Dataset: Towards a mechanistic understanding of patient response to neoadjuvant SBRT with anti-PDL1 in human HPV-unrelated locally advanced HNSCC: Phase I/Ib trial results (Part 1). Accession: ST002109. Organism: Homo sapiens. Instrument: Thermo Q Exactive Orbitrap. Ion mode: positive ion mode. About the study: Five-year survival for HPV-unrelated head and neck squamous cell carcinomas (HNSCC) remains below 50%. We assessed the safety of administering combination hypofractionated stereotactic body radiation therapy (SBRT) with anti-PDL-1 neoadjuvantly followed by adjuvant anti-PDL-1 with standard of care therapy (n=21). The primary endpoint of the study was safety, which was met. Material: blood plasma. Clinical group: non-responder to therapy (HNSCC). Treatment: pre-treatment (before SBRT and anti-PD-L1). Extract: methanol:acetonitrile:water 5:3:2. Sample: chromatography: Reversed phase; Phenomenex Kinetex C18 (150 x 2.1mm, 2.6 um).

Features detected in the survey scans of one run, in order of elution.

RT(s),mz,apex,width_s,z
120,235.205,2.7e4,4,-
120,87.092,2.6e4,2,-
120,368.425,2.6e4,3,-
120,157.122,2.6e4,2,-
120,181.158,2.4e4,4,-
120,239.164,2.2e4,3,-
120,466.329,2.0e4,2,-
120,153.066,1.8e4,3,-
120,732.552,2.6e5,9,-
120,810.596,2.3e5,8,-
120,212.019,1.5e5,4,-
120,526.292,1.3e5,7,1
120,757.556,1.3e5,9,-
120,82.639,8.1e4,1,-
120,796.582,8.0e4,3,1
120,742.572,6.8e4,6,-
120,812.612,5.8e4,10,-
120,745.555,5.8e4,8,-
120,478.331,5.7e4,6,-
120,388.305,5.4e4,2,-
120,534.295,5.0e4,5,-
120,313.237,4.2e4,3,-
120,195.993,3.7e4,2,-
120,423.288,3.5e4,3,-
120,580.360,3.3e4,3,-
120,752.555,2.5e4,2,-
120,737.576,2.3e4,3,-
120,744.583,2.2e4,2,-
120,724.525,1.9e4,3,-
121,454.292,7.0e4,7,-
121,190.050,1.7e4,3,-
121,140.069,1.2e4,5,-
122,76.040,2.5e5,3,-
122,358.294,5.0e4,3,-
122,85.068,4.3e4,2,-
122,197.165,3.7e4,5,-
122,223.169,3.0e4,3,-
122,224.067,2.8e4,3,-
122,394.294,2.5e4,3,-
122,281.164,2.3e4,4,-
122,139.075,2.2e4,3,-
122,193.158,2.2e4,4,-
122,777.609,1.9e4,5,-
122,809.649,1.9e4,2,-
122,239.127,1.7e4,3,-
122,118.032,1.7e4,5,-
122,139.112,1.7e4,4,-
122,322.077,1.6e4,2,-
122,207.174,1.5e4,5,-
122,87.045,1.5e4,4,-
122,172.169,1.1e4,3,-
122,228.195,2.8e5,4,-
122,214.253,2.0e4,3,-
122,802.590,8.3e3,5,-
122,255.159,7.7e3,3,-
123,370.294,2.1e5,4,-
123,269.258,1.5e5,4,1
123,463.232,5.1e4,4,-
123,229.199,3.9e4,4,-
123,414.299,3.2e4,3,-
123,177.164,2.9e4,4,-
123,302.305,2.7e4,3,-
123,589.301,2.6e4,3,-
123,180.102,2.4e4,4,-
123,213.146,1.9e4,4,-
123,380.255,1.3e4,4,-
123,766.536,1.3e4,2,-
123,124.076,1.3e4,4,-
123,798.593,1.2e4,5,-
123,753.560,9.2e3,5,-
124,591.316,1.7e5,3,1
124,279.093,1.4e5,3,1
124,432.310,7.1e4,3,1
124,233.110,3.4e4,4,-
124,330.245,2.5e4,4,-
124,233.078,1.3e4,6,-
124,798.538,1.3e4,4,-
124,480.156,1.2e4,3,-
124,797.527,1.1e4,5,-
124,167.154,5.6e3,4,-
124,268.263,6.3e4,5,-
124,251.127,5.4e4,3,-
124,371.298,4.7e4,4,-
124,109.065,4.0e4,6,-
124,83.041,3.8e4,3,-
124,192.138,3.1e4,3,-
124,270.315,1.5e4,2,-
124,255.206,1.4e4,3,-
124,240.195,1.1e4,2,-
124,258.279,8.6e3,3,-
124,243.195,7.8e3,5,-
124,101.060,7.7e3,4,-
124,341.250,7.3e3,4,-
125,450.320,1.0e5,4,1
125,195.174,2.3e4,3,-
125,386.061,1.8e4,5,-
125,209.117,1.6e4,3,-
125,464.235,1.6e4,4,-
125,197.153,1.3e4,2,-
125,194.154,9.1e3,4,-
